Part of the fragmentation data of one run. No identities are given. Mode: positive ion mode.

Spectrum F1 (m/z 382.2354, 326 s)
> 30 %: 210.2213. 5–30 %: 109.0649	109.1051	121.0630	121.1024	123.0428	133.1008	145.0980	189.1306	211.2231	223.0907	228.2316	237.1100	267.1229	297.1315	308.2118	323.1488	333.1605.

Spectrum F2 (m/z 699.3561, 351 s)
> 30 %: 699.3557. 5–30 %: 537.3030. ≤ 5 %: 121.0622	123.0428	195.1000	221.1181	235.1302	237.1127	267.1214	311.1465	337.1775	358.1678	437.1922	438.1924	441.2126	538.2767	538.3078	539.3004.

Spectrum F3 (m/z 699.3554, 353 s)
> 30 %: 699.3561. 5–30 %: 437.1847	537.3066	697.3602. ≤ 5 %: 137.0583	163.1072	181.0887	209.0793	223.0964	237.1147	251.1125	269.1363	299.1467	311.1462	335.1732	538.3074	696.4619	697.4465.

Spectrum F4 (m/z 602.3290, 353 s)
> 30 %: 299.2581. 5–30 %: 122.0606	123.0428	152.0702	170.0803	188.0922	206.1010	209.0833	220.0370	294.0701	300.2610	500.2802	501.2790	518.2894	519.2913	599.2627	602.3260. ≤ 5 %: 325.1590.

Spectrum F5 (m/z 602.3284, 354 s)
> 30 %: 188.0918	299.2610. 5–30 %: 122.0590	123.0400	140.0728	195.1016	206.1050	220.0396	237.1080	294.0731	295.1501	300.2583	311.1465	500.2782	518.2887	519.2874	599.3745	600.3753.

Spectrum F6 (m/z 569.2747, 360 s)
> 30 %: 569.2755. 5–30 %: 123.0428	137.0576	153.0567	177.0885	193.0816	237.1104	251.1260	267.1229	295.1517	299.2573	311.1413	369.1973	454.2315	510.2599	567.2614	567.3138	567.3666.

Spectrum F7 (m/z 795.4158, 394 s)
> 30 %: 795.4133. 5–30 %: 133.0852. ≤ 5 %: 131.0692	137.0577	179.0644	181.0840	195.1000	251.1230	267.1249	323.1459	385.1877	399.2094	421.1864	497.2109	694.4771	695.4741.

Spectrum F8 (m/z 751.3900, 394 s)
> 30 %: 751.3860. 5–30 %: 123.0425	311.1479. ≤ 5 %: 307.1866	309.1674	341.1591	366.1573	541.2503	650.4425	748.4398	749.4658.

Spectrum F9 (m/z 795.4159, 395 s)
> 30 %: 795.4164. ≤ 5 %: 123.0416	133.0879	137.0563	177.1139	205.0893	231.0571	275.1323	419.1830	499.2419	503.3001	547.3311	694.4868	695.4840	793.3812	793.4318.

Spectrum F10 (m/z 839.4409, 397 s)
> 30 %: 839.4407. 5–30 %: 133.0861	237.1081	591.3538. ≤ 5 %: 181.0842	397.1840	439.1876	529.2678	592.3566	739.4916.

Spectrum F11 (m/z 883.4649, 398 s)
> 30 %: 883.4644. 5–30 %: 783.5328. ≤ 5 %: 89.0601	133.0849	137.0554	237.1153	295.1535	369.1884	381.1918	499.2636	523.2318	635.3849	784.5303	881.4478	881.5562.

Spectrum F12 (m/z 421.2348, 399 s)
> 30 %: 146.9828	321.1453	419.1798	421.2304. 5–30 %: 123.0430	159.1194	164.9949	171.0371	193.0869	203.0424	221.0551	251.0902	322.1515	351.1867	363.1883	363.2514	419.2732.

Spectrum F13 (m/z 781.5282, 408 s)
> 30 %: 781.5279. ≤ 5 %: 209.0760	223.0963	253.1426	323.1715	383.2060	779.4192	779.5129.

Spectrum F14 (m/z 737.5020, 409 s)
> 30 %: 737.5006. ≤ 5 %: 123.0362	137.0525	163.0702	181.0830	311.1523	341.1624	351.1741	383.2062	411.2304	421.2256	422.2307	437.1926	735.4970.

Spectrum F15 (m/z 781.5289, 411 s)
> 30 %: 781.5287. 5–30 %: 137.0586	779.4606. ≤ 5 %: 123.0403	383.1947	411.2149	427.2297	435.2389	437.2082	479.1987	778.4053.

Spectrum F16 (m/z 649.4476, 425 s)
> 30 %: 649.4491. ≤ 5 %: 109.1019	123.0414	181.0820	197.0785	237.1155	251.1270	253.1036	293.1387	303.1072	307.1482	329.1596	345.2390	351.1750	403.1817	607.3781	647.4005	647.4582.

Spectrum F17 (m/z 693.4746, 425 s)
> 30 %: 693.4763. ≤ 5 %: 123.0438	137.0563	181.0819	196.1046	251.0828	379.2104	385.1847	397.1832	690.4175	691.3730	691.4435.

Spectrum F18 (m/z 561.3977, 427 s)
> 30 %: 561.3981. ≤ 5 %: 121.1000	124.0831	211.0963	237.1100	255.1167	265.1849	283.1228	297.1316	321.2438	355.2309	357.2330	519.3306	559.2756	559.3607	559.6779.

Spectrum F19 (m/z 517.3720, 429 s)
> 30 %: 517.3710. 5–30 %: 123.0426	137.0608	181.0828	197.0802	237.1110. ≤ 5 %: 125.0607	189.1636	193.0815	195.0953	213.0490	220.1398	239.1240	311.1390	325.1617	343.2206	475.2995	514.3613.

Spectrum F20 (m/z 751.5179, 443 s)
> 30 %: 751.5196. ≤ 5 %: 181.0799	185.0895	209.0729	265.1049	295.1555	307.1520	321.1456	349.1601	351.1806	389.2748	407.2019	425.2157	749.4066.

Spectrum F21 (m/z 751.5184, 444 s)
> 30 %: 751.5170. ≤ 5 %: 179.0729	191.0673	223.0952	237.1104	323.1431	407.2007	479.3451	749.4474.

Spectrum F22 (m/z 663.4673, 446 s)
> 30 %: 663.4660. ≤ 5 %: 107.0872	123.0446	133.0891	137.0617	209.0784	211.0949	237.1102	251.1297	271.1100	283.1192	295.1514	317.2198	323.1489	337.1678	343.2150	351.1460	661.4739.

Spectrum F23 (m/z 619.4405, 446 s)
> 30 %: 540.0079	619.4386. 5–30 %: 393.9729	455.9896	475.9956	477.9906	558.0180. ≤ 5 %: 168.0017	245.9383	289.9439	331.9532	351.9641	353.9594	395.9703	413.9764	415.9723	457.9780	541.0068.

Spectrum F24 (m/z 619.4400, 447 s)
> 30 %: 540.0059	619.4407. 5–30 %: 393.9734	413.9814	415.9715	455.9857	475.9967	477.9898	558.0167. ≤ 5 %: 125.9906	274.9321	289.9481	290.9275	331.9576	351.9593	411.9835	457.9872	541.0087.

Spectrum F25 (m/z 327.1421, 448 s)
> 30 %: 186.2240. 5–30 %: 71.0525	77.0033	109.0658	121.1055	123.0452	123.1151	133.1037.

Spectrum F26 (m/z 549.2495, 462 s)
> 30 %: 549.2496. 5–30 %: 478.2393	493.2663	521.2510	522.2540	523.2694. ≤ 5 %: 193.0844	223.0994	421.2375	433.2061	449.2382	450.2402	454.2400	494.2632	524.2669	533.2649	535.2615	547.3569.

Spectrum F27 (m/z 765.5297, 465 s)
> 30 %: 765.5345. 5–30 %: 237.1129	295.1527. ≤ 5 %: 123.0416	137.0573	179.0661	283.1230	323.1441	327.1478	351.1699	370.1951	387.2006	763.4739.

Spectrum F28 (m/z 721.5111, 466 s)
> 30 %: 721.5087. 5–30 %: 719.4705. ≤ 5 %: 193.0849	195.0963	255.1230	323.1502	341.1525	379.1716	718.4757.

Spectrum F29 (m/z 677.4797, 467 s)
> 30 %: 677.4802. 5–30 %: 137.0563. ≤ 5 %: 123.0439	123.0806	153.0896	169.0870	179.1049	191.0317	193.0847	195.1057	197.0804	237.1178	239.1313	385.1863	401.2986	643.5172	675.4199.

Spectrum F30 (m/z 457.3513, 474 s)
> 30 %: 457.3516. 5–30 %: 123.0431	137.0603	197.0784	237.1114. ≤ 5 %: 115.0722	121.0680	163.0748	165.0914	175.1119	193.0846	195.0994	235.1258	255.1259	281.1028	311.1468	367.2123	455.3495.

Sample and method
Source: Rhinoceros unicornis
MS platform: maXis
Study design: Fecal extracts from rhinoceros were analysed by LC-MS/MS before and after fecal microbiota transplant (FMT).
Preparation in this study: Fecal samples extracted with standard methanol extraction; Bruker maXis Impact QTOF, C18 reversed-phase UHPLC, positive polarity LC-MS/MS.
Material: feces
Extract: methanol
Method: maXis C18 UHPLC positive
Data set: SD Zoo - Rhino FMT - Maxis
Keywords: Rhino, fecal
